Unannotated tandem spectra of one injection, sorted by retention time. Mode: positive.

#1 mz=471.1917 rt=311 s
BEGIN PEAKS
107.082 7
111.120 7
147.049 10
189.043 7
227.056 32
233.071 27
241.070 7
245.065 38
246.076 8
259.092 16
260.087 8
261.107 100
262.109 12
263.079 51
264.086 11
265.094 7
271.074 8
301.092 38
302.104 7
319.103 20
321.986 10
471.186 40
END PEAKS

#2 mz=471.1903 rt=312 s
BEGIN PEAKS
95.046 6
205.117 6
209.039 6
209.057 6
233.078 34
234.077 8
245.067 21
261.109 100
262.111 11
263.083 21
263.119 10
285.095 7
301.094 17
305.084 6
311.158 8
313.068 7
319.106 9
336.077 7
451.035 6
461.141 6
469.043 6
471.188 14
END PEAKS

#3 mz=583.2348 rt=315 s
BEGIN PEAKS
95.046 13
131.079 13
141.064 8
143.083 11
144.090 9
149.060 10
153.067 9
201.126 42
202.125 12
233.075 13
265.076 9
267.153 19
283.126 19
337.101 19
343.152 23
347.180 11
403.167 19
463.190 80
464.199 31
523.211 94
524.219 35
583.230 100
END PEAKS

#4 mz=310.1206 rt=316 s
BEGIN PEAKS
91.048 6
100.016 19
105.064 10
114.962 7
116.011 80
117.035 6
118.005 8
118.029 29
121.103 9
137.048 6
145.045 7
163.006 6
164.004 6
166.952 100
184.116 6
205.118 14
210.924 6
215.016 10
217.030 6
219.977 7
252.163 6
275.198 6
END PEAKS

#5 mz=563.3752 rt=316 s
BEGIN PEAKS
81.028 5
105.028 4
129.075 5
133.097 5
204.078 6
233.073 14
249.143 7
261.145 4
269.124 5
277.137 4
286.142 5
295.007 5
295.089 7
315.129 5
337.102 19
338.105 16
346.040 5
373.156 4
473.970 5
485.279 4
537.187 5
563.373 100
END PEAKS

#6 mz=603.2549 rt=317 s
BEGIN PEAKS
149.055 3
159.119 3
163.065 3
231.166 3
248.092 3
259.141 3
261.108 28
271.082 3
289.133 3
291.117 3
337.103 11
338.105 4
365.133 100
366.143 16
367.140 7
377.024 4
385.187 4
391.183 3
395.229 3
447.182 3
509.256 3
601.382 3
END PEAKS

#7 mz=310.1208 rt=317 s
BEGIN PEAKS
100.017 18
108.050 10
114.954 7
116.012 100
117.010 10
118.028 56
119.081 7
138.913 8
139.107 7
150.058 7
165.158 7
166.950 58
167.952 10
173.990 9
184.954 7
201.043 9
205.121 12
215.022 11
218.929 7
228.906 8
230.076 9
233.030 7
END PEAKS

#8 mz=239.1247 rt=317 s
BEGIN PEAKS
105.029 100
106.035 11
109.016 7
109.062 7
113.964 5
123.040 11
133.102 11
139.033 13
146.102 7
192.976 13
199.035 8
199.081 10
202.008 7
208.070 7
215.023 8
227.063 6
233.051 9
END PEAKS

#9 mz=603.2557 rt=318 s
BEGIN PEAKS
189.109 3
231.051 3
243.069 2
244.160 3
249.038 3
260.117 2
261.108 33
262.111 4
286.104 3
289.172 2
291.156 3
313.059 3
337.106 8
365.134 100
366.135 18
367.111 3
367.143 3
387.101 3
391.152 2
401.070 3
420.988 2
459.732 3
END PEAKS

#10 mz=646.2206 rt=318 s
BEGIN PEAKS
149.057 89
150.085 9
177.026 26
183.118 8
207.100 12
225.134 8
236.168 9
315.120 8
317.164 9
332.104 81
332.142 10
333.112 15
334.101 14
335.182 19
337.104 100
365.159 11
389.024 10
435.052 8
457.107 11
464.361 8
470.990 9
483.165 13
END PEAKS

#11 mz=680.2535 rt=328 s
BEGIN PEAKS
337.102 50
338.106 10
365.134 100
366.137 25
367.139 3
END PEAKS

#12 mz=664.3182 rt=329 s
BEGIN PEAKS
120.088 2
143.075 3
150.062 2
168.095 3
169.096 5
170.101 3
171.079 3
173.092 3
185.125 3
227.138 12
245.139 3
287.164 5
335.185 3
335.220 3
337.101 71
338.109 7
351.171 3
353.097 100
353.193 3
354.113 6
489.215 4
549.236 4
END PEAKS

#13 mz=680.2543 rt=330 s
BEGIN PEAKS
337.102 18
338.103 4
353.097 100
354.100 9
365.134 40
366.137 8
END PEAKS

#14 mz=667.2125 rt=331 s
BEGIN PEAKS
169.101 2
227.139 5
287.161 2
337.102 51
338.105 8
353.097 100
354.101 18
355.105 2
549.229 3
609.249 8
END PEAKS

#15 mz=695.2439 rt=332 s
BEGIN PEAKS
233.073 2
243.100 3
337.100 15
338.110 4
353.097 100
354.102 13
355.109 3
365.134 95
365.213 2
366.139 24
381.124 4
637.325 2
END PEAKS

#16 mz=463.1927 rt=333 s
BEGIN PEAKS
132.012 3
133.065 3
134.063 3
134.996 4
147.045 3
149.051 3
176.978 4
181.048 3
218.147 3
224.041 4
232.081 4
233.074 20
247.186 3
261.105 5
271.110 6
303.158 3
321.152 3
341.149 7
347.111 14
361.114 3
437.179 4
463.191 100
END PEAKS

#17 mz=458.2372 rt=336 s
BEGIN PEAKS
105.028 17
133.094 8
137.039 8
143.038 7
149.055 100
159.008 6
159.061 17
163.072 19
184.126 6
187.070 7
201.150 9
202.995 6
209.152 7
211.132 7
215.014 9
227.137 7
233.033 9
252.912 6
271.143 7
285.061 7
355.227 7
399.049 8
END PEAKS

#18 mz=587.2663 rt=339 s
BEGIN PEAKS
95.046 4
95.084 4
118.089 4
133.084 9
150.064 6
164.912 4
227.127 4
245.132 4
267.054 4
269.134 9
287.133 4
337.102 64
338.106 100
339.102 14
339.173 7
340.122 6
365.131 9
417.068 4
421.059 4
437.219 5
449.010 4
585.353 4
END PEAKS

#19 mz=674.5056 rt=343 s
BEGIN PEAKS
95.045 10
129.066 10
133.081 19
135.082 14
149.057 28
150.061 10
163.073 71
177.109 17
185.116 9
215.139 9
233.158 14
253.152 14
297.149 9
331.110 10
331.260 10
333.203 13
337.103 100
359.139 10
361.159 11
365.137 95
374.659 9
561.203 10
END PEAKS

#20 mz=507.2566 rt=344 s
BEGIN PEAKS
116.980 4
135.112 4
167.104 4
173.114 4
186.072 4
207.071 4
215.017 4
260.099 4
261.108 100
262.109 12
262.140 4
267.157 9
269.138 11
288.038 4
327.218 4
355.740 4
363.155 4
365.137 4
437.996 4
469.050 6
504.363 5
505.357 6
END PEAKS

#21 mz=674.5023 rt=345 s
BEGIN PEAKS
149.057 28
163.073 58
164.075 13
175.129 9
177.104 12
189.123 11
193.104 12
223.100 13
253.158 27
254.157 10
337.099 82
337.140 14
359.143 27
359.214 10
361.194 12
365.133 100
365.190 8
389.142 10
398.074 8
459.278 11
483.061 10
655.481 8
END PEAKS

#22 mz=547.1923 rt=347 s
BEGIN PEAKS
233.074 15
337.103 100
338.105 21
339.116 3
545.349 4
END PEAKS

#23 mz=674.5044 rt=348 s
BEGIN PEAKS
99.078 14
111.112 15
115.072 9
117.087 17
149.058 22
163.070 35
175.128 19
233.171 49
253.158 11
337.100 41
338.104 10
344.172 11
351.182 9
359.146 23
360.157 11
365.132 100
374.665 9
445.768 10
491.181 11
581.093 9
671.279 11
674.503 16
END PEAKS

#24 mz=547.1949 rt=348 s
BEGIN PEAKS
233.076 16
337.102 100
338.104 18
339.105 2
END PEAKS

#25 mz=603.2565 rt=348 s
BEGIN PEAKS
89.055 3
119.086 3
150.058 3
189.123 3
211.142 3
215.086 3
224.094 4
233.075 3
243.097 5
245.136 4
253.183 3
261.105 30
262.110 4
289.106 3
291.190 4
293.166 3
337.099 50
338.108 7
339.246 3
365.133 100
366.137 18
367.143 5
END PEAKS

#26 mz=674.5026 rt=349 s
BEGIN PEAKS
114.087 7
117.087 26
131.064 8
133.082 11
149.057 14
163.072 48
164.072 8
164.921 8
175.133 30
233.173 18
253.160 9
291.217 8
337.102 56
338.104 8
349.257 10
359.151 18
360.153 9
361.198 10
365.134 100
425.309 7
556.981 8
639.445 8
END PEAKS

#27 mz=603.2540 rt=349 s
BEGIN PEAKS
109.094 4
157.085 2
165.010 2
166.919 3
261.107 22
289.096 4
291.156 3
316.191 2
335.182 2
337.100 24
337.162 2
338.102 7
339.109 3
349.150 2
359.065 2
365.135 100
366.137 10
367.142 3
367.359 2
467.018 2
528.917 2
544.278 2
END PEAKS

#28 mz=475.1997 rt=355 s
BEGIN PEAKS
105.028 18
128.058 7
137.090 10
149.057 100
150.058 9
163.073 7
178.069 10
190.120 8
192.031 7
217.102 7
225.050 7
257.100 8
261.109 12
283.021 7
309.054 7
313.045 8
341.113 9
350.841 6
355.161 10
355.243 7
361.128 13
373.153 8
END PEAKS

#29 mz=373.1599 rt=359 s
BEGIN PEAKS
85.010 10
93.063 13
95.018 10
95.081 10
105.029 47
119.045 9
133.064 8
147.042 53
149.056 100
152.066 12
180.996 8
187.045 11
191.065 19
201.162 9
211.023 9
218.102 8
241.096 9
299.144 9
317.192 9
339.214 10
371.265 16
373.163 21
END PEAKS

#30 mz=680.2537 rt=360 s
BEGIN PEAKS
337.102 92
338.106 18
365.134 100
366.139 23
367.142 4
677.444 4
END PEAKS

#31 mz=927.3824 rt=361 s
BEGIN PEAKS
107.079 5
127.071 3
146.089 3
149.055 3
180.085 3
193.117 3
207.132 3
243.225 3
337.108 3
366.205 4
413.949 3
425.231 3
527.159 2
627.305 3
739.225 3
807.351 6
867.369 18
868.365 11
869.360 3
923.016 10
924.005 7
927.386 100
END PEAKS

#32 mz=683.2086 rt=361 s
BEGIN PEAKS
149.056 2
217.043 30
218.047 4
337.103 100
338.104 23
339.106 2
365.095 6
365.134 24
366.138 18
367.137 5
369.091 19
370.086 3
END PEAKS

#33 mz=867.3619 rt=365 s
BEGIN PEAKS
93.065 10
147.115 12
253.154 9
261.151 9
311.144 8
337.109 8
338.104 8
419.244 9
453.167 26
454.186 17
497.028 9
540.249 10
614.084 9
625.714 9
647.246 8
677.781 8
685.409 8
690.573 9
738.816 10
807.353 17
814.282 8
867.369 100
END PEAKS

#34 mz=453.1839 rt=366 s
BEGIN PEAKS
107.076 10
123.043 10
164.924 8
177.093 8
186.220 8
187.083 7
199.143 7
215.022 15
219.108 8
221.118 8
225.029 9
234.084 8
249.077 7
249.109 9
271.209 8
283.110 9
294.902 7
335.223 9
351.902 7
381.211 9
417.197 8
453.186 100
END PEAKS

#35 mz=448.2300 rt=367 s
BEGIN PEAKS
105.033 8
107.079 7
121.029 7
126.090 6
133.060 12
135.078 7
145.061 19
149.057 64
149.090 7
159.003 7
177.057 6
179.965 7
189.090 6
215.026 9
216.020 7
221.117 34
222.116 11
239.126 12
257.140 9
265.139 100
266.140 15
343.150 8
END PEAKS

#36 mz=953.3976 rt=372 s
BEGIN PEAKS
135.072 6
209.128 7
311.123 8
329.136 6
337.090 8
381.128 17
451.254 7
452.238 10
453.047 7
456.314 6
457.190 6
502.252 7
512.265 10
543.188 8
571.290 7
737.099 6
741.454 6
872.387 7
873.378 7
893.384 10
894.371 7
953.396 100
END PEAKS

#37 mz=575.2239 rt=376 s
BEGIN PEAKS
133.079 6
143.074 3
155.101 3
189.110 3
227.124 4
233.069 4
240.108 4
259.090 4
261.106 64
262.116 10
285.180 4
335.180 3
337.103 100
337.157 3
338.108 20
339.110 5
363.118 5
365.021 5
365.131 60
366.137 24
367.135 4
372.216 3
END PEAKS

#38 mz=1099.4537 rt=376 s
BEGIN PEAKS
121.115 8
149.129 6
201.069 7
220.132 5
261.106 6
313.202 6
318.290 5
337.101 17
338.104 7
355.216 6
383.270 6
453.187 6
597.313 6
598.300 6
669.951 6
717.349 8
742.025 6
978.654 7
994.380 6
1003.253 6
1039.448 13
1099.454 100
END PEAKS

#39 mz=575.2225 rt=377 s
BEGIN PEAKS
89.053 4
97.094 2
127.108 3
133.085 5
213.104 4
221.148 3
233.081 4
261.105 58
262.110 6
263.159 3
314.078 3
335.219 6
337.102 100
337.259 2
338.105 28
339.108 9
340.683 2
365.133 54
366.132 10
391.092 3
414.701 2
488.923 2
END PEAKS

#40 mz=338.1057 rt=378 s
BEGIN PEAKS
105.029 50
116.982 25
149.058 33
167.081 21
171.125 34
190.088 21
202.009 30
215.018 22
235.114 25
248.911 20
272.152 24
285.060 20
296.149 45
313.173 22
336.377 27
338.101 100
END PEAKS

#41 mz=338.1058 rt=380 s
BEGIN PEAKS
93.070 13
105.030 45
106.031 30
149.053 41
149.989 13
150.060 33
160.987 10
198.012 8
201.122 10
210.129 9
210.981 15
223.071 10
247.237 12
338.107 100
END PEAKS

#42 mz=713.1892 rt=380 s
BEGIN PEAKS
149.057 9
215.019 2
337.102 7
338.105 2
357.250 2
371.077 9
389.086 6
398.066 2
399.074 100
400.077 24
401.082 4
402.053 7
403.065 3
411.052 9
417.084 68
418.088 18
419.086 3
420.063 7
421.066 3
END PEAKS

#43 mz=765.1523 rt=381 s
BEGIN PEAKS
337.101 3
371.077 3
373.228 2
389.096 2
391.237 3
451.038 34
452.037 4
453.033 2
469.046 100
470.048 18
471.044 8
471.191 2
669.331 2
END PEAKS

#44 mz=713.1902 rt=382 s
BEGIN PEAKS
149.054 4
267.047 3
269.032 3
337.101 7
338.108 4
371.076 8
372.090 2
373.226 4
389.089 7
398.069 2
399.072 100
400.076 17
401.075 3
402.052 4
411.057 6
417.083 70
418.085 21
419.092 4
420.066 6
421.061 2
END PEAKS

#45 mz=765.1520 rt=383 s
BEGIN PEAKS
149.059 2
337.107 4
451.035 32
452.038 7
453.034 2
469.046 100
470.051 22
471.041 6
669.332 2
END PEAKS

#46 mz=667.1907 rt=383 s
BEGIN PEAKS
133.092 2
137.129 2
144.071 2
295.105 2
337.102 19
338.101 3
339.111 3
351.119 34
352.120 6
353.076 100
353.197 3
354.079 17
355.077 9
355.214 8
371.211 5
373.224 31
374.226 6
389.220 3
391.238 11
392.232 3
663.439 4
665.437 7
END PEAKS

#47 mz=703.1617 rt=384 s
BEGIN PEAKS
133.081 3
149.057 6
163.072 3
215.021 5
249.040 2
267.051 2
285.065 5
371.084 3
389.044 30
390.048 5
391.041 7
407.056 100
408.059 21
409.054 34
410.055 6
425.064 2
END PEAKS

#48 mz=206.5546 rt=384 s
BEGIN PEAKS
77.031 10
104.060 7
105.029 100
106.029 6
115.044 7
117.061 8
118.981 7
147.980 7
148.083 8
160.987 34
178.970 8
178.999 41
179.969 8
197.010 99
198.008 6
199.033 6
202.011 31
203.051 9
END PEAKS

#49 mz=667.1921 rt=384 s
BEGIN PEAKS
149.059 7
150.064 4
334.096 2
337.100 66
338.106 7
339.108 3
351.119 27
351.177 3
352.125 9
353.076 100
353.126 4
354.084 18
355.077 7
355.413 2
356.086 2
369.190 3
371.208 3
373.223 23
374.220 2
391.235 11
665.384 2
665.441 21
END PEAKS

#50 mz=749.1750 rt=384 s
BEGIN PEAKS
133.083 14
149.055 23
177.107 13
271.079 9
327.191 9
329.085 27
330.091 14
337.106 27
355.102 54
356.094 25
357.095 13
357.249 11
373.070 17
410.036 11
433.062 10
435.061 100
436.059 52
437.062 17
453.064 62
454.070 33
455.068 35
589.815 11
END PEAKS

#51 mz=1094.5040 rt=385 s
BEGIN PEAKS
95.042 50
337.100 66
358.223 35
380.194 30
415.890 32
417.242 44
537.283 77
566.338 34
597.301 48
633.345 35
657.322 100
658.342 64
747.430 29
777.366 31
778.358 36
780.207 29
838.379 36
897.419 59
909.085 29
957.435 69
1017.455 58
1094.501 99
END PEAKS

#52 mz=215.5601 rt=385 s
BEGIN PEAKS
77.034 9
105.030 70
106.029 11
117.000 6
136.987 7
137.005 8
147.991 7
160.988 70
165.985 11
178.998 42
179.030 6
182.972 8
184.003 10
196.979 5
197.009 100
198.018 11
202.011 18
203.020 6
204.044 8
END PEAKS

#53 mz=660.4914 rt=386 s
BEGIN PEAKS
133.083 11
148.082 4
149.055 100
150.062 11
171.085 5
177.107 8
315.126 16
329.098 5
337.103 40
345.172 4
345.226 4
347.178 4
347.223 4
349.217 7
359.214 5
367.169 5
371.074 4
372.188 4
399.073 6
504.740 4
643.474 4
660.501 5
END PEAKS

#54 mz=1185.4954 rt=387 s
BEGIN PEAKS
131.083 3
337.104 17
338.104 4
386.207 3
431.257 3
508.267 3
554.166 3
559.268 3
563.294 3
623.321 3
641.852 3
684.330 3
685.349 4
803.376 3
815.779 3
990.432 4
1043.522 3
1045.480 3
1125.483 3
1127.475 4
1181.541 3
1185.498 100
END PEAKS

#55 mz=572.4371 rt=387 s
BEGIN PEAKS
89.055 5
105.032 3
105.074 3
131.081 3
133.083 4
149.055 8
177.121 4
227.125 4
229.214 3
243.130 2
250.162 3
261.107 34
262.111 3
277.182 3
326.115 2
334.093 5
337.104 100
337.196 3
338.107 13
365.130 3
443.018 2
555.404 2
END PEAKS

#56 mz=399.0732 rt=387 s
BEGIN PEAKS
83.044 13
89.051 14
97.021 13
105.030 100
133.082 12
139.107 12
149.057 39
160.981 16
164.109 15
178.995 17
180.001 11
195.063 12
197.008 30
197.199 14
198.014 13
207.047 24
215.019 61
249.033 21
253.066 16
285.065 29
397.296 15
399.073 23
END PEAKS

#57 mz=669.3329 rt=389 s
BEGIN PEAKS
167.067 5
264.085 3
337.104 13
337.208 3
338.109 6
339.245 3
353.078 31
354.083 8
355.084 3
355.212 34
355.272 5
356.214 8
357.187 9
371.210 6
373.224 100
374.227 18
375.228 3
389.219 3
391.235 55
392.237 9
666.447 4
669.333 19
END PEAKS

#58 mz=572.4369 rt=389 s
BEGIN PEAKS
89.054 5
131.068 2
133.083 5
149.057 15
177.111 4
217.127 2
221.133 2
229.210 3
239.124 3
259.099 4
261.105 37
262.106 3
263.097 2
287.094 2
309.123 2
337.102 100
338.106 8
365.141 4
555.411 2
569.198 6
570.198 3
570.225 3
END PEAKS

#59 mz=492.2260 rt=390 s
BEGIN PEAKS
105.030 16
149.057 18
267.046 3
281.071 3
285.063 2
327.099 3
334.094 100
334.272 2
335.095 7
335.165 5
336.098 3
337.200 4
371.079 5
372.073 2
373.223 5
375.717 3
389.091 7
475.106 12
476.106 5
477.117 3
489.338 36
490.344 19
END PEAKS

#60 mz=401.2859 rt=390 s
BEGIN PEAKS
105.029 13
107.031 2
109.098 2
123.021 2
123.075 4
149.057 6
178.993 3
179.969 3
195.057 2
197.006 3
201.159 2
202.060 3
213.049 2
215.020 10
216.143 3
245.076 3
247.119 2
268.107 2
315.104 2
373.226 2
399.304 5
401.286 100
END PEAKS

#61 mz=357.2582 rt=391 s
BEGIN PEAKS
99.041 6
105.029 80
109.061 4
123.040 4
131.080 4
149.056 16
150.064 4
153.087 4
163.071 31
163.094 7
197.002 4
200.001 4
200.055 4
215.104 4
229.060 5
321.220 8
325.185 4
339.239 5
340.195 4
341.241 4
355.288 4
357.256 100
END PEAKS

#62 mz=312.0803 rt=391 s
BEGIN PEAKS
105.029 54
109.098 4
149.056 100
150.063 2
215.023 3
END PEAKS

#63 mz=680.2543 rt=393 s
BEGIN PEAKS
149.053 3
165.051 3
233.075 47
234.079 4
337.102 53
338.107 9
353.096 56
354.101 5
365.134 100
366.137 23
367.143 3
387.074 3
END PEAKS

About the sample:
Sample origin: Homo sapiens
Acquired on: maXis
Study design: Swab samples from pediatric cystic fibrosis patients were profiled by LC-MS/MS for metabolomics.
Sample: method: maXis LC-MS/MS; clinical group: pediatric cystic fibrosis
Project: Pediatric CF samples
